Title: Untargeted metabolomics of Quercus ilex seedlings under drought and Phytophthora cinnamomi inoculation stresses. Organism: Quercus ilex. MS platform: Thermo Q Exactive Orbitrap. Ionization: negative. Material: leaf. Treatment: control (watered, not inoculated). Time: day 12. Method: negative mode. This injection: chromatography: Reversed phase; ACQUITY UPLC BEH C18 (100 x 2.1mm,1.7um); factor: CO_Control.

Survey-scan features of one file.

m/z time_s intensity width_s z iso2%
933.0636 227 1.7e6 3 2 -
497.1300 227 8.3e5 2 1 -
96.1345 227 1.0e6 3 - -
963.1753 227 1.8e6 3 1 15
96.1360 227 1.2e6 2 - -
108.0216 227 9.0e5 2 - -
158.0821 227 8.3e5 3 - -
751.1513 228 3.8e6 3 1 16
137.0242 228 5.1e6 3 1 -
587.0570 228 2.1e6 3 2 -
624.0752 228 2.3e6 3 2 -
516.0980 228 9.5e5 6 2 -
571.1301 229 7.0e6 2 1 6
384.9865 229 1.5e6 3 1 -
399.0541 229 1.3e6 3 1 -
652.0575 229 1.1e6 4 2 -
353.0487 229 2.7e6 3 1 -
108.0217 229 1.8e6 2 - -
359.0981 229 1.8e6 3 1 -
736.6572 229 1.0e6 11 - -
720.1587 230 8.0e6 5 2 -
371.0980 230 2.1e6 3 1 -
183.0661 230 1.7e6 3 1 -
112.9817 230 1.4e6 10 - -
736.1551 230 1.2e6 11 1 14
747.6019 230 9.1e5 4 1 -
721.1396 231 1.5e6 2 1 -
864.6923 231 1.3e6 9 - -
728.1564 232 2.4e6 11 2 -
725.1721 232 4.5e6 6 1 10
864.1905 232 1.4e6 9 - -
872.1883 232 9.0e5 12 2 -
633.0731 232 9.6e6 4 1 8
316.0327 232 2.9e6 3 2 -
611.0675 232 1.2e6 4 2 -
335.0770 233 8.0e5 3 1 -
161.0818 233 4.0e6 3 1 -
389.0879 233 8.0e5 3 1 -
393.0495 234 6.2e6 3 1 3
309.1189 234 4.8e6 3 1 -
651.0508 234 3.2e6 5 2 -
613.0534 234 2.5e6 5 2 -
601.0546 234 1.6e6 4 2 -
112.9820 234 1.5e6 5 - -
723.1563 234 3.1e6 3 1 -
963.1752 234 7.9e5 4 - -
584.1245 235 4.0e6 11 2 -
849.2034 235 8.4e5 3 1 -
689.0937 235 8.3e5 4 1 -
241.0716 235 8.3e5 3 1 -
746.5957 235 4.9e6 4 - -
189.0767 235 1.0e6 3 - -
305.0665 235 9.9e5 6 1 -
660.1298 235 1.0e6 7 2 -
881.1931 235 3.9e6 8 1 -
389.1087 235 3.2e6 3 1 -
343.1031 235 1.7e6 3 1 -
210.0406 235 1.2e6 3 1 -
577.6317 235 1.0e6 3 - -
746.0939 236 5.8e6 5 1 -
508.1006 236 3.0e6 3 2 -
1017.2099 236 1.6e6 4 1 30
764.1045 236 1.2e6 3 2 -
451.2183 236 1.2e6 3 1 -
483.0780 236 1.1e6 4 1 74
830.0970 236 9.9e5 6 2 -
625.1157 236 9.5e5 3 2 -
235.9259 236 1.0e6 10 - -
300.1086 236 6.4e6 2 1 -
113.9887 236 4.8e6 4 - -
78.9590 236 2.1e6 12 - -
164.9568 236 1.6e6 3 - -
395.1919 236 1.3e6 3 1 -
174.9559 236 1.0e6 9 - -
403.1242 236 9.4e5 3 1 -
194.9463 236 9.0e5 9 - -
419.0981 237 3.2e6 5 - -
612.0750 237 2.4e6 3 2 -
346.1139 237 1.9e6 3 - -
112.9813 237 1.6e6 4 - -
277.0715 237 1.4e6 3 1 -
721.1637 237 1.8e6 3 2 -
453.0674 237 1.2e6 3 1 -
689.0695 237 1.1e6 2 2 -
100.9334 237 3.7e6 1 - -
110.9756 237 2.6e6 1 - -
609.1247 237 1.8e6 3 1 -
213.0403 238 3.3e6 2 - -
358.0621 238 2.9e6 6 1 -
401.0551 238 1.4e6 2 - -
567.1500 238 1.3e6 2 - -
635.0888 238 1.0e6 4 1 -
388.9963 238 9.8e5 5 - -
677.1723 238 9.2e5 2 - -
873.1925 238 8.2e5 5 2 -
112.9876 238 3.2e6 4 - -
191.0196 238 3.0e6 6 - -
117.9285 238 2.1e6 3 - -
386.1084 238 1.0e6 2 - -
407.0070 238 4.8e6 5 1 -
677.1264 238 1.5e6 5 - -
421.0231 238 1.2e6 5 - -
289.7583 238 1.0e6 4 - -
100.9334 239 4.2e6 2 - -
286.7591 239 1.5e6 2 - -
291.4206 239 1.4e6 3 - -
286.7492 239 1.3e6 3 - -
355.0299 239 1.3e6 4 - -
727.1933 239 1.1e6 3 - -
96.9672 239 9.3e5 3 - -
869.2291 239 8.1e6 3 1 15
132.9232 239 1.6e6 4 - -
245.0815 239 9.3e6 4 1 -
109.0290 239 4.6e6 3 1 -
337.0825 239 2.7e6 5 1 -
290.0579 239 2.1e6 4 - -
144.7898 239 1.8e6 3 - -
203.0711 239 1.6e6 4 - -
205.0503 239 1.5e6 3 - -
133.0140 239 1.1e6 6 - -
386.0357 239 1.1e6 3 - -
72.2693 240 5.8e6 4 - -
125.0240 240 4.2e6 4 1 -
165.0190 240 2.3e6 5 - -
221.0815 240 1.9e6 3 - -
179.0347 240 1.8e6 4 - -
130.9439 240 1.8e6 4 - -
159.0448 240 1.4e6 2 - -
615.1281 240 1.3e6 3 1 -
164.0112 240 1.3e6 3 - -
121.0291 240 1.2e6 4 - -
187.0397 240 1.2e6 3 - -
474.1243 240 1.0e6 4 - -
83.0136 240 9.4e5 2 - -
632.0615 240 9.0e5 5 - -
123.0447 240 2.8e6 4 - -
112.9890 240 2.5e6 12 - -
290.0881 240 1.9e6 3 - -
115.9205 240 1.4e6 4 - -
466.1073 240 1.1e6 3 - -
150.0318 240 9.9e5 3 - -
114.9338 240 9.8e5 5 - -
291.4733 240 9.3e5 3 - -
286.6991 240 8.1e5 4 - -
149.0240 240 1.8e6 9 - -
385.0325 241 4.3e6 3 - -
481.1340 241 1.4e6 4 - -
291.4124 241 1.4e6 1 - -
144.9232 241 1.3e6 6 - -
286.7672 241 1.1e6 3 - -
381.1760 241 9.5e5 3 - -
465.1036 241 5.2e6 3 - -
323.0326 241 2.3e6 4 - -
117.9285 241 2.2e6 2 - -
891.1328 241 2.0e6 3 2 -
747.0997 241 1.8e6 6 - -
132.9233 241 1.7e6 2 - -
587.1368 241 1.1e6 4 - -
301.1034 241 8.1e5 3 - -
100.9335 241 4.9e6 2 - -
451.1239 241 2.6e6 3 1 -
463.0877 241 2.4e6 3 1 -
78.9588 241 1.5e6 2 - -
288.3908 241 1.4e6 4 - -
627.1714 241 3.6e6 2 1 9
333.0612 241 1.5e6 4 - -
435.0926 241 8.5e5 3 - -
112.9811 242 1.4e6 2 - -
210.9623 242 1.2e6 61 - -
409.0298 242 1.2e6 3 - -
455.0359 242 9.2e5 2 - -
729.1615 242 1.2e6 12 2 -
345.1186 242 3.0e6 2 1 -
756.1061 242 1.7e6 3 2 -
487.1664 242 8.7e5 3 - -
652.1323 243 1.8e6 3 - -
745.1401 243 1.0e6 3 1 -
204.0300 243 6.9e6 3 1 -
425.1451 243 5.3e6 3 1 4
728.1574 243 2.1e6 20 - -
755.0992 243 8.9e5 3 2 -
736.1553 243 8.1e5 18 1 -
471.1139 243 9.6e5 3 1 -
748.1091 244 3.8e6 3 2 -
112.9813 244 1.7e6 3 - -
329.0875 244 7.4e6 3 1 3
219.1236 244 1.7e6 3 1 -
183.0297 244 2.7e6 3 1 -
612.0752 245 7.5e6 3 2 -
584.1244 245 4.9e6 11 1 4
633.0731 245 1.4e6 3 1 -
455.1558 245 1.2e6 3 1 12
659.1174 245 1.1e6 3 - -
583.1169 245 8.6e5 7 - -
592.6241 245 8.2e5 6 - -
584.6262 246 2.9e6 11 - -
897.1879 246 1.1e6 4 1 13
483.0779 246 3.1e6 6 1 4
423.0931 246 3.0e6 3 1 -
728.6591 246 1.9e6 19 - -
